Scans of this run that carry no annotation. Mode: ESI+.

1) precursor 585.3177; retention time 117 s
VS (above 60% of base peak): 585.317
M (5-25%): 285.104; 368.176; 385.201; 386.207; 425.196; 439.210; 467.207; 567.307; 568.299

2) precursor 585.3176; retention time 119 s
VS (above 60% of base peak): 585.318
M (5-25%): 368.177; 385.202; 425.195; 439.211; 467.207
W (below 5%): 567.313; 568.295

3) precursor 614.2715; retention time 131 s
VS (above 60% of base peak): 614.270
M (5-25%): 253.063; 255.078; 314.056; 315.060; 355.144; 397.128; 414.155; 415.158; 496.159; 497.164; 514.164; 596.258; 597.247

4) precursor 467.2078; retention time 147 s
VS (above 60% of base peak): 467.207
M (5-25%): 241.111; 285.102; 324.111; 449.197

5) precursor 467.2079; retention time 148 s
VS (above 60% of base peak): 467.207
S (25-60%): 449.196
M (5-25%): 241.112; 285.102; 324.113; 450.197
W (below 5%): 257.106; 282.102

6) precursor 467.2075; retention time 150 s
VS (above 60% of base peak): 467.207
M (5-25%): 241.112; 285.103; 324.112; 449.198; 450.199
W (below 5%): 224.087; 451.200

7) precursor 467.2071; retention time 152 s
VS (above 60% of base peak): 467.207
S (25-60%): 449.196
M (5-25%): 241.112; 324.111; 450.197
W (below 5%): 267.092; 285.103

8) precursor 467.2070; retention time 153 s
VS (above 60% of base peak): 467.207
M (5-25%): 241.112; 449.196
W (below 5%): 211.065; 285.103

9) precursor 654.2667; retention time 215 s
VS (above 60% of base peak): 654.265
M (5-25%): 267.079; 406.141; 537.225; 619.224; 636.256; 637.239; 652.266

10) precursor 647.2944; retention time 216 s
VS (above 60% of base peak): 647.293

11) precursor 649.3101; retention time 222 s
VS (above 60% of base peak): 649.310
S (25-60%): 647.294
W (below 5%): 507.197

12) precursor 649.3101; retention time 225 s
VS (above 60% of base peak): 649.310
M (5-25%): 647.295
W (below 5%): 589.290

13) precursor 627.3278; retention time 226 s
VS (above 60% of base peak): 627.328
S (25-60%): 467.208; 625.312
M (5-25%): 367.190; 368.174; 385.201; 439.211; 468.213; 605.287; 606.276; 609.318; 623.298; 624.281
W (below 5%): 568.293

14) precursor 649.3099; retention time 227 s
VS (above 60% of base peak): 649.310
M (5-25%): 647.295
W (below 5%): 507.204; 631.296; 645.278

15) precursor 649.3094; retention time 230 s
VS (above 60% of base peak): 649.309
M (5-25%): 647.294
W (below 5%): 507.201; 631.296; 645.279

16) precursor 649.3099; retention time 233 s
VS (above 60% of base peak): 647.294; 649.308

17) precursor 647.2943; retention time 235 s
VS (above 60% of base peak): 647.294
W (below 5%): 629.279; 645.284

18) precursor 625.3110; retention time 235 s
VS (above 60% of base peak): 625.311
S (25-60%): 605.285
M (5-25%): 467.206; 491.240; 508.271; 579.304; 590.273; 606.287; 607.300; 622.029; 623.027; 623.294
W (below 5%): 562.284; 588.279

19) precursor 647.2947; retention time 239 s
VS (above 60% of base peak): 647.293
W (below 5%): 634.235

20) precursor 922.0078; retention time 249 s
VS (above 60% of base peak): 922.009
M (5-25%): 922.174

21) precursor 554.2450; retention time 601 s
VS (above 60% of base peak): 554.245
M (5-25%): 484.250; 536.234; 537.242

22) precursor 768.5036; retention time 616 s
VS (above 60% of base peak): 306.170
S (25-60%): 768.502
M (5-25%): 307.173; 505.351
W (below 5%): 755.469

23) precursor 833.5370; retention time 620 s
VS (above 60% of base peak): 833.538
S (25-60%): 505.349; 631.380
M (5-25%): 351.174; 487.342; 506.354; 591.422; 619.413; 632.384; 705.487; 797.513; 798.522; 815.524; 816.528

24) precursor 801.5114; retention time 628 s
VS (above 60% of base peak): 801.510
S (25-60%): 505.348; 783.501
M (5-25%): 233.079; 303.193; 319.151; 487.338; 488.342; 506.352; 591.421; 592.418; 599.352; 600.357; 784.501

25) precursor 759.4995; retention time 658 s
VS (above 60% of base peak): 759.500
M (5-25%): 223.131; 297.171; 351.177; 431.312; 432.314; 487.341; 501.362; 519.370; 545.378; 673.429; 725.456; 728.475; 757.487

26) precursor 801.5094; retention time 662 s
VS (above 60% of base peak): 769.483; 801.510
S (25-60%): 487.337; 770.486
M (5-25%): 219.062; 305.135; 488.340; 519.363; 520.367; 573.411; 751.475; 771.489
W (below 5%): 306.137; 469.327

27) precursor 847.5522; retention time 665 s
VS (above 60% of base peak): 797.514; 815.524
S (25-60%): 487.338; 798.518; 816.531; 845.497
M (5-25%): 351.177; 469.327; 488.341; 631.382; 799.523; 817.532; 843.483; 844.489

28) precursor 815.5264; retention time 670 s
VS (above 60% of base peak): 783.500; 815.525
S (25-60%): 233.078; 487.337; 519.364; 784.503
M (5-25%): 319.151; 320.154; 488.342; 544.265; 605.436; 631.378; 785.505; 797.515

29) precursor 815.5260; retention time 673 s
VS (above 60% of base peak): 783.498; 815.525
S (25-60%): 784.503
M (5-25%): 233.079; 319.151; 351.176; 487.338; 488.342; 519.365; 520.367; 544.267; 631.380; 785.507; 797.514

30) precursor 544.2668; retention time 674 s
VS (above 60% of base peak): 544.267
W (below 5%): 315.155

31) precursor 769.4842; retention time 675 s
VS (above 60% of base peak): 769.484
S (25-60%): 219.063; 305.135; 487.336
M (5-25%): 248.165; 266.175; 306.138; 488.338; 573.415
W (below 5%): 226.952

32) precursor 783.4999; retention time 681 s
VS (above 60% of base peak): 783.499
S (25-60%): 319.150
M (5-25%): 147.118; 233.078; 287.199; 305.211; 320.153; 487.336; 488.344; 529.384; 573.413; 574.414; 599.356
W (below 5%): 234.081

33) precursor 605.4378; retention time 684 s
VS (above 60% of base peak): 519.364; 605.438
S (25-60%): 487.339; 573.412
M (5-25%): 381.167; 389.265; 488.341; 520.368; 521.370; 574.417
W (below 5%): 303.195; 489.349

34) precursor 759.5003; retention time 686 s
VS (above 60% of base peak): 487.338; 727.473
S (25-60%): 725.459; 728.478; 757.483; 759.498
M (5-25%): 207.177; 469.324; 488.341; 519.365; 709.464; 726.462; 729.480; 755.469

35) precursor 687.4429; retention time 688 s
VS (above 60% of base peak): 655.416
S (25-60%): 656.419; 687.443
M (5-25%): 487.338; 637.407; 657.425
W (below 5%): 453.259; 601.406; 638.408

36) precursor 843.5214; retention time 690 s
VS (above 60% of base peak): 843.521
W (below 5%): 381.187; 499.339; 500.339; 501.348; 605.329; 629.401; 630.411; 671.408; 672.413; 811.530; 825.511; 841.467; 841.543

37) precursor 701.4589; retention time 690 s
VS (above 60% of base peak): 669.432
S (25-60%): 670.435; 701.458
M (5-25%): 651.422; 671.439
W (below 5%): 485.286

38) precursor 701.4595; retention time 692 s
VS (above 60% of base peak): 669.432
S (25-60%): 670.435; 701.457
M (5-25%): 467.275; 485.284; 651.421; 652.425; 671.437

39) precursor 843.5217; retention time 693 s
VS (above 60% of base peak): 843.520
W (below 5%): 225.185; 381.188; 485.324; 499.338; 515.369; 583.363; 601.408; 646.403; 671.414; 811.535; 825.539; 826.546; 841.539

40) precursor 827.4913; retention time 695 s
VS (above 60% of base peak): 827.490
M (5-25%): 339.139; 513.353; 514.356
W (below 5%): 225.187; 340.146; 367.173; 483.306; 641.401; 643.383; 727.474; 728.475; 767.507; 811.495

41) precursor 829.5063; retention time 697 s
VS (above 60% of base peak): 829.505
M (5-25%): 339.141; 513.353; 515.369; 827.489
W (below 5%): 289.177; 514.358; 516.372; 641.400; 642.405; 643.415; 727.474; 728.475; 729.489

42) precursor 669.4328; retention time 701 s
VS (above 60% of base peak): 669.432
S (25-60%): 485.286
M (5-25%): 427.244; 486.290
W (below 5%): 428.245; 485.345; 487.294; 625.445

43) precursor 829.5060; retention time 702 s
VS (above 60% of base peak): 829.505
M (5-25%): 513.353; 727.474; 827.491
W (below 5%): 339.141; 514.357; 515.369; 641.400; 642.402; 643.415; 728.477; 729.488; 767.506; 811.496

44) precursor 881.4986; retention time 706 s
VS (above 60% of base peak): 813.510
S (25-60%): 814.513
M (5-25%): 815.516

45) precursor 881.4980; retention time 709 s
VS (above 60% of base peak): 813.511
S (25-60%): 814.514
M (5-25%): 815.517

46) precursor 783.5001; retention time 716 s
VS (above 60% of base peak): 783.500
M (5-25%): 469.327; 485.323; 513.353; 683.450; 727.471
W (below 5%): 195.100; 207.175; 293.137; 295.151; 455.314; 470.327; 728.479; 739.470

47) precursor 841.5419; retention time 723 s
VS (above 60% of base peak): 841.541
W (below 5%): 241.083; 367.171; 381.186; 483.342; 497.358; 509.319; 597.374; 603.348; 619.358; 620.362; 669.432; 823.516; 839.523

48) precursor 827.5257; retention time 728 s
VS (above 60% of base peak): 827.520
W (below 5%): 365.155; 367.170; 455.309; 469.328; 483.342; 484.347; 589.333; 603.311; 613.372; 655.380; 655.416; 809.480; 825.508

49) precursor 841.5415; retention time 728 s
VS (above 60% of base peak): 841.540
M (5-25%): 839.527
W (below 5%): 367.171; 470.331; 483.345; 484.344; 497.364; 509.319; 600.442; 603.355; 619.357; 620.360; 711.476; 823.514

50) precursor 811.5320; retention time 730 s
VS (above 60% of base peak): 811.531
W (below 5%): 265.105; 351.177; 469.328; 483.343; 484.346; 573.339; 587.318; 589.333; 597.375; 639.421; 683.449; 697.462; 725.457

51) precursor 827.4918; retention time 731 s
VS (above 60% of base peak): 827.491
W (below 5%): 236.103; 367.171; 395.166; 455.314; 483.342; 585.372; 603.311; 604.314; 613.369; 699.445; 809.482; 811.496; 825.509

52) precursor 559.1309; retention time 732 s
VS (above 60% of base peak): 559.130
M (5-25%): 207.033; 223.064; 266.999; 268.998; 281.051; 282.051; 356.070; 357.067
W (below 5%): 224.065; 225.062; 268.000; 283.047; 355.069

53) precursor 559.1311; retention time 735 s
VS (above 60% of base peak): 559.130
M (5-25%): 207.034; 223.065; 266.999; 268.000; 268.997; 281.051; 282.053; 356.069; 357.067
W (below 5%): 224.064; 225.064; 283.048; 355.071

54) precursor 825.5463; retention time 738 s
VS (above 60% of base peak): 825.546
W (below 5%): 379.172; 471.342; 483.344; 497.359; 587.353; 588.357; 611.387; 611.424; 653.434; 697.465; 725.456; 811.492; 823.533

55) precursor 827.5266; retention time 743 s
VS (above 60% of base peak): 827.526
S (25-60%): 825.546
W (below 5%): 367.171; 379.174; 471.348; 483.342; 587.353; 589.336; 611.391; 653.433; 823.529; 824.539

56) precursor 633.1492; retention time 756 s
VS (above 60% of base peak): 633.149
M (5-25%): 207.033; 223.064; 266.999; 281.051; 355.069; 356.069; 357.067
W (below 5%): 225.060; 267.999; 268.996; 282.052; 283.050; 341.018

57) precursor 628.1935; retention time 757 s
VS (above 60% of base peak): 355.069
S (25-60%): 207.034; 223.064; 266.999; 281.051; 341.017; 356.069
M (5-25%): 267.999; 268.997; 282.052; 285.009; 299.061; 342.018; 357.068

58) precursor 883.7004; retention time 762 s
VS (above 60% of base peak): 883.701
S (25-60%): 881.705
M (5-25%): 813.514
W (below 5%): 158.965; 226.949

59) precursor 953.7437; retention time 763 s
VS (above 60% of base peak): 953.744
M (5-25%): 226.951; 297.293

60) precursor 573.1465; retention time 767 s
VS (above 60% of base peak): 573.145
M (5-25%): 207.032; 237.079; 238.082; 239.076; 266.998; 281.051; 282.051; 283.048; 301.211; 355.068; 356.068
W (below 5%): 223.063; 357.067

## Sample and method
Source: Streptomyces
MS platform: Bruker maXis ESI Quadrupole TOF
Study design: Extracts of many Streptomyces strains, mostly insect-associated, were profiled by untargeted LC-MS metabolomics to compare chemical diversity. Each run is a different strain grown on agar, so the design is a strain survey without defined replicate groups.
Extract: methanol, solid phase extraction
Material: agar culture extract
Medium: YPM agar
